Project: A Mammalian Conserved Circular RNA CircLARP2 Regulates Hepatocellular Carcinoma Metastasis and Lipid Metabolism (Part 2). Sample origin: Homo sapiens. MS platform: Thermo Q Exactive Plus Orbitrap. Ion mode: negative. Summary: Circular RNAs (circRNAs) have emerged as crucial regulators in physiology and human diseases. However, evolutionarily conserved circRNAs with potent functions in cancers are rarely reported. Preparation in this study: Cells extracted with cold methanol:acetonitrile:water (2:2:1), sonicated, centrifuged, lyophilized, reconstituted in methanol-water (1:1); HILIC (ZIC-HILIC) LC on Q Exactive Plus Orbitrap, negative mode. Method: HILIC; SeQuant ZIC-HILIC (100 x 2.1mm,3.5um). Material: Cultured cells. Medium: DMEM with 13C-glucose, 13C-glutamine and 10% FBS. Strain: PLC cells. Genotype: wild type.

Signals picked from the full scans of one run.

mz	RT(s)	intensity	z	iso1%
258.056	37	2.4e5	-	-
164.038	37	1.8e5	-	-
347.075	37	1.8e5	-	-
170.057	37	1.7e5	-	-
451.076	37	1.6e5	-	-
150.042	37	1.0e6	-	-
273.038	37	7.1e5	-	-
428.090	37	5.5e5	-	-
185.022	37	5.1e5	-	-
242.080	37	4.3e5	-	-
429.094	37	4.0e5	-	-
160.061	37	2.7e5	-	-
258.038	37	2.5e5	-	-
425.080	37	2.5e5	-	-
264.076	37	2.4e5	-	-
730.094	37	2.4e5	-	-
236.040	37	2.3e5	-	-
208.065	38	8.0e5	-	-
586.064	38	2.0e5	-	-
197.022	38	1.9e5	-	-
203.799	38	1.1e6	-	-
139.043	38	4.8e5	-	-
168.066	38	3.0e5	-	-
139.984	38	2.9e5	-	-
427.087	38	2.5e5	-	-
171.006	38	2.3e5	-	-
319.135	38	2.0e5	-	-
306.070	38	7.7e5	-	-
168.944	38	7.1e5	-	-
550.087	38	5.2e5	1	28
179.077	38	4.4e5	-	-
177.070	38	3.4e5	-	-
202.802	38	3.4e5	-	-
174.016	38	3.0e5	-	-
175.063	38	2.4e5	-	-
708.112	38	2.3e5	-	-
199.037	38	2.2e5	-	-
184.038	38	2.2e5	-	-
243.062	39	1.1e6	1	17
282.084	39	1.1e6	-	-
246.072	39	8.6e5	-	-
288.104	39	8.6e5	1	33
308.077	39	8.3e5	-	-
269.080	39	6.0e5	-	-
271.087	39	4.7e5	-	-
314.085	39	3.6e5	-	-
261.048	39	3.0e5	-	-
310.064	39	2.8e5	-	-
623.184	39	2.7e5	-	-
173.056	39	2.2e5	-	-
321.071	39	2.2e5	-	-
357.099	39	2.0e5	-	-
118.042	39	1.7e5	-	-
284.046	39	1.1e6	1	30
325.074	39	5.6e5	1	35
324.081	39	4.6e5	1	24
268.077	39	4.2e5	-	-
152.029	39	4.0e5	-	-
225.110	39	3.7e5	-	-
247.075	39	3.7e5	-	-
265.042	39	3.7e5	-	-
283.043	39	3.5e5	-	-
245.069	39	3.5e5	-	-
363.082	39	3.1e5	-	-
137.038	39	3.1e5	-	-
113.027	39	3.0e5	-	-
187.072	39	2.2e5	-	-
118.033	39	1.8e5	-	-
270.083	39	5.7e5	-	-
111.020	39	5.6e5	-	-
136.024	39	3.9e5	-	-
296.056	39	2.7e5	-	-
303.050	39	2.4e5	-	-
294.051	39	2.3e5	-	-
119.035	39	2.0e5	-	-
345.059	39	1.9e5	-	-
177.051	39	1.1e6	-	-
119.017	39	3.9e5	-	-
545.070	39	3.1e5	-	-
112.023	39	1.9e5	-	-
208.083	39	1.7e5	-	-
308.098	40	3.6e5	-	-
133.061	40	3.2e5	-	-
152.046	40	2.8e5	-	-
116.035	40	2.7e5	-	-
237.082	40	2.5e5	-	-
133.014	40	1.9e5	-	-
238.019	40	1.8e5	-	-
176.047	40	9.6e5	-	-
119.947	40	3.3e5	-	-
259.022	40	2.9e5	-	-
643.160	40	2.2e5	-	-
120.066	40	4.5e5	-	-
331.055	40	2.9e5	-	-
195.080	40	2.2e5	-	-
180.859	40	2.0e5	-	-
189.858	40	2.5e5	-	-
168.832	40	1.8e5	-	-
253.843	41	3.6e5	-	-
330.071	41	3.2e5	-	-
618.168	41	3.2e5	-	-
255.840	41	3.0e5	-	-
219.863	41	1.7e5	-	-
114.019	41	1.7e5	-	-
114.030	41	6.5e5	-	-
119.947	41	3.0e5	-	-
159.845	41	2.6e5	-	-
168.850	41	3.5e5	-	-
170.847	41	3.1e5	-	-
179.842	42	7.0e5	-	-
165.844	42	4.2e5	-	-
181.838	42	2.9e5	-	-
411.653	42	1.8e5	-	-
346.670	42	3.1e5	-	-
136.910	42	6.5e5	-	-
146.938	42	4.6e5	-	-
129.867	42	4.5e5	-	-
413.650	42	1.7e5	-	-
348.667	42	2.0e5	-	-
317.111	43	8.7e5	1	31
441.681	43	4.1e5	-	-
203.844	43	3.0e5	-	-
443.678	43	2.0e5	-	-
177.845	43	7.3e5	-	-
619.172	43	5.2e5	-	-
439.684	43	3.4e5	-	-
200.881	43	2.0e5	-	-
617.165	43	2.0e5	-	-
312.095	43	1.8e5	-	-
271.106	43	1.7e5	-	-
620.175	43	4.9e5	-	-
616.162	43	2.8e5	-	-
211.831	43	1.9e5	-	-
323.078	44	3.8e5	-	-
284.091	44	2.1e5	-	-
215.868	44	9.4e5	-	-
282.084	44	6.3e5	1	19
288.104	44	5.7e5	1	32
220.814	44	4.6e5	-	-
187.873	44	3.1e5	-	-
270.083	44	2.7e5	-	-
271.087	44	2.4e5	-	-
285.094	44	2.0e5	-	-
286.098	44	2.0e5	-	-
318.061	44	1.8e5	-	-
222.811	44	1.6e5	-	-
267.073	44	7.0e5	1	28
218.817	44	3.9e5	-	-
269.080	44	2.5e5	-	-
132.049	45	5.5e5	-	-
180.066	45	4.2e5	-	-
123.878	45	2.9e5	-	-
295.890	45	2.0e5	-	-
293.894	45	1.7e5	-	-
325.997	45	1.7e5	-	-
216.899	45	3.9e5	-	-
195.080	45	3.5e5	-	-
288.085	45	3.4e5	1	32
213.889	45	2.9e5	-	-
193.072	45	2.7e5	-	-
215.010	45	2.1e5	-	-
215.886	45	1.8e5	-	-
218.896	45	2.4e5	-	-
112.985	45	2.1e5	-	-
181.930	45	2.1e5	-	-
257.819	46	1.0e6	-	-
259.816	46	3.8e5	-	-
457.158	46	3.5e5	1	22
189.870	46	2.1e5	-	-
281.874	46	2.6e5	-	-
117.019	47	3.9e5	-	-
119.026	47	3.9e5	-	-
418.605	47	3.0e5	-	-
245.897	47	2.8e5	-	-
416.608	47	2.8e5	-	-
120.029	47	2.7e5	-	-
283.871	47	2.6e5	-	-
210.928	47	3.5e5	-	-
255.822	47	9.8e5	-	-
135.902	47	3.4e5	-	-
123.009	47	1.8e5	-	-
217.865	47	6.9e5	-	-
120.066	48	4.7e5	-	-
119.017	48	1.7e5	-	-
112.985	48	8.9e5	-	-
144.066	49	3.3e5	-	-
172.868	49	5.1e5	-	-
182.896	49	4.1e5	-	-
138.907	49	4.0e5	-	-
276.017	51	9.6e5	1	9
134.047	51	3.5e5	-	-
265.989	51	3.4e5	-	-
128.878	51	9.4e5	-	-
249.110	51	3.7e5	1	26
136.863	51	2.1e5	-	-
170.871	52	8.1e5	-	-
258.916	52	1.7e5	-	-
197.902	53	2.8e5	-	-
141.868	53	2.1e5	-	-
308.769	55	1.6e5	-	-
